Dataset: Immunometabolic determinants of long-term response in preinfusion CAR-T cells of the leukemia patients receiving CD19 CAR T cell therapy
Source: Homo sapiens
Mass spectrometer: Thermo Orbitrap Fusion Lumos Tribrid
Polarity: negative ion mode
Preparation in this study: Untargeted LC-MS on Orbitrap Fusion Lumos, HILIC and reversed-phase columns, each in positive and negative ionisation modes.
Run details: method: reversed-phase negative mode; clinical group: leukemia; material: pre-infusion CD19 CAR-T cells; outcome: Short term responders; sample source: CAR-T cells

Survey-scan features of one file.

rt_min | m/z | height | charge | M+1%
1.03 | 196.9519 | 1.0e5 | - | -
1.03 | 431.0379 | 9.4e4 | - | -
1.03 | 592.9821 | 9.2e4 | - | -
1.03 | 292.0734 | 9.0e4 | - | -
1.03 | 163.8402 | 8.5e4 | - | -
1.03 | 546.1737 | 8.5e4 | - | -
1.03 | 912.9376 | 8.2e4 | - | -
1.03 | 178.9406 | 6.9e4 | - | -
1.03 | 102.0563 | 6.1e4 | - | -
1.03 | 956.9024 | 5.5e4 | - | -
1.03 | 124.9648 | 4.7e4 | - | -
1.03 | 255.8163 | 4.6e4 | - | -
1.03 | 154.8694 | 3.3e5 | - | -
1.03 | 319.8125 | 2.8e5 | - | -
1.03 | 673.0188 | 2.6e5 | - | -
1.03 | 723.2034 | 1.9e5 | - | -
1.03 | 553.0594 | 1.7e5 | - | -
1.03 | 814.9598 | 1.6e5 | - | -
1.03 | 792.9779 | 1.3e5 | - | -
1.03 | 138.8906 | 1.2e5 | - | -
1.03 | 181.0391 | 1.2e5 | - | -
1.03 | 171.8322 | 1.0e5 | - | -
1.03 | 383.8098 | 7.7e4 | - | -
1.03 | 171.0072 | 7.6e4 | - | -
1.03 | 835.1759 | 7.3e4 | - | -
1.03 | 170.8486 | 7.3e4 | - | -
1.03 | 191.0201 | 7.0e4 | - | -
1.03 | 213.8034 | 6.9e4 | - | -
1.03 | 732.9556 | 6.2e4 | - | -
1.03 | 168.9912 | 6.0e4 | - | -
1.03 | 197.0236 | 5.6e4 | - | -
1.03 | 179.8925 | 5.3e4 | - | -
1.03 | 383.1010 | 5.1e4 | - | -
1.03 | 399.0091 | 5.1e4 | - | -
1.04 | 401.0951 | 1.2e5 | - | -
1.04 | 353.0742 | 7.1e4 | - | -
1.04 | 463.0681 | 6.4e4 | - | -
1.04 | 453.0664 | 4.5e4 | - | -
1.05 | 261.8059 | 2.8e5 | - | -
1.05 | 381.8129 | 2.5e5 | - | -
